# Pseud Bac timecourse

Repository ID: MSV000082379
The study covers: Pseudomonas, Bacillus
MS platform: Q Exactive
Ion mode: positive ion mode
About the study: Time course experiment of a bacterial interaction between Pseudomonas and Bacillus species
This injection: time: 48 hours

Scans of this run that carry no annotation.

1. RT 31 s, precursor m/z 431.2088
strong (>30%): 217.1186 235.0928 332.1453 431.2140
medium (5-30%): 86.0966 148.0606 157.0974 169.1337 185.0922 187.1441 197.1286 199.1078 203.1025 217.0852

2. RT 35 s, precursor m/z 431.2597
strong (>30%): 217.1186
medium (5-30%): 86.0966 142.1228 169.1338 185.0922 187.1443 199.1079 215.1395 235.0928 332.1454
weak (<5%): 148.0605 157.0972 197.1287 217.0833

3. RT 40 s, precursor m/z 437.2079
strong (>30%): 110.0714 156.0770 203.1027 437.2135
medium (5-30%): 86.0966 136.0758 207.1130
weak (<5%): 95.0603 235.1189 269.1608 304.1758 322.1874 391.2086 419.2044

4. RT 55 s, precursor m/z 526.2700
strong (>30%): 110.0715 227.1144
medium (5-30%): 86.0967 156.0773 169.0611 209.1038 397.2202 437.2155 508.2523
weak (<5%): 181.1089 187.0715 251.1512 301.1165 391.2094

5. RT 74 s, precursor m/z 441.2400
strong (>30%): 116.0708 169.1338 197.1287 227.1031 326.1712
medium (5-30%): 181.0978 209.0928 229.1191 245.1138 441.2350
weak (<5%): 84.0448 201.1238 308.1601 344.1814

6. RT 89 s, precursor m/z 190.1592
strong (>30%): 162.0551 190.1592
weak (<5%): 120.0808 134.0964 160.1120 175.1357

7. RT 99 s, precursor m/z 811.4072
strong (>30%): 811.4092
medium (5-30%): 470.2509 710.3602 749.4052
weak (<5%): 91.9144 247.7368 444.1216 484.2811 518.2230

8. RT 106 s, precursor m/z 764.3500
strong (>30%): 244.1660 294.1422 393.2108 437.2373
medium (5-30%): 129.1022 147.1133 195.0755 196.0608 217.1342 259.0746 277.0849 415.2566 488.2861 700.3684

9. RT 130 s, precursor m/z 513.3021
strong (>30%): 229.1549 235.1189 495.2719
medium (5-30%): 86.0965 110.0714 158.0926 183.1492 186.0874 211.1446 226.1188 268.1292 285.1555 302.1975 330.1932

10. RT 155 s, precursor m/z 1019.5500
strong (>30%): 110.0714 155.0929 249.0981 266.1251 544.2809
medium (5-30%): 86.0966 173.1283 181.0969 183.1490 186.1235 199.1084 221.1049 296.1582 754.4171

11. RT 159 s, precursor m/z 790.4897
strong (>30%): 110.0714 183.1496 211.1444 223.1556 251.1502 330.2023 790.4866
medium (5-30%): 86.0967 178.1343 206.1289 215.1391 312.1926 461.2898 540.3401

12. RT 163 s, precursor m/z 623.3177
strong (>30%): 623.3166
medium (5-30%): 183.1493 211.1446 296.1371 342.1427 360.1929 361.1981 439.1944 506.2751 552.2784
weak (<5%): 86.0965 212.1464 263.1410 438.2104

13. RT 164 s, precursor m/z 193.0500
strong (>30%): 157.0762 193.0528
medium (5-30%): 130.0652 158.0840
weak (<5%): 156.0684

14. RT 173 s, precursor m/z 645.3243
strong (>30%): 217.1337 229.1548
medium (5-30%): 91.9136 115.0865 183.1490 224.1039 263.1376 270.1065 371.1661 389.1812 417.1780 645.3148
weak (<5%): 129.9627 252.0964

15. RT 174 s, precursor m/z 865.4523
strong (>30%): 86.0967 278.1498 544.2811 599.3190
medium (5-30%): 171.1134 173.1286 181.0976 195.1131 199.1087 252.1345 268.1650 296.1605 391.2342 698.3886

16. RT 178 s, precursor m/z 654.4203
strong (>30%): 183.1495 266.1136 351.2029 379.1982 478.2662
medium (5-30%): 183.0770 231.1696 450.2711
weak (<5%): 115.0868 211.1439 238.1188 414.8195 534.6702

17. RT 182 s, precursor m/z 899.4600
strong (>30%): 404.1549 855.4376 899.4639
medium (5-30%): 91.9136 249.1724 347.2027 386.1483 485.9606

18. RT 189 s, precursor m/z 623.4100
strong (>30%): 229.1550 282.1805
medium (5-30%): 183.1493 185.1283 211.1448 439.2905
weak (<5%): 86.0967 105.0310 109.0546 157.1337 367.2718 395.2681

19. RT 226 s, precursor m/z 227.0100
strong (>30%): 156.0684 164.0264 191.0373 192.0451
medium (5-30%): 155.0606
weak (<5%): 130.0654 157.0763

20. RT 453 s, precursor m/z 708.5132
strong (>30%): 383.1413 439.2031 495.2665 551.3282 607.3936 663.4508
medium (5-30%): 327.0789
weak (<5%): 226.9415 447.2941 495.3400 542.3775 643.3380
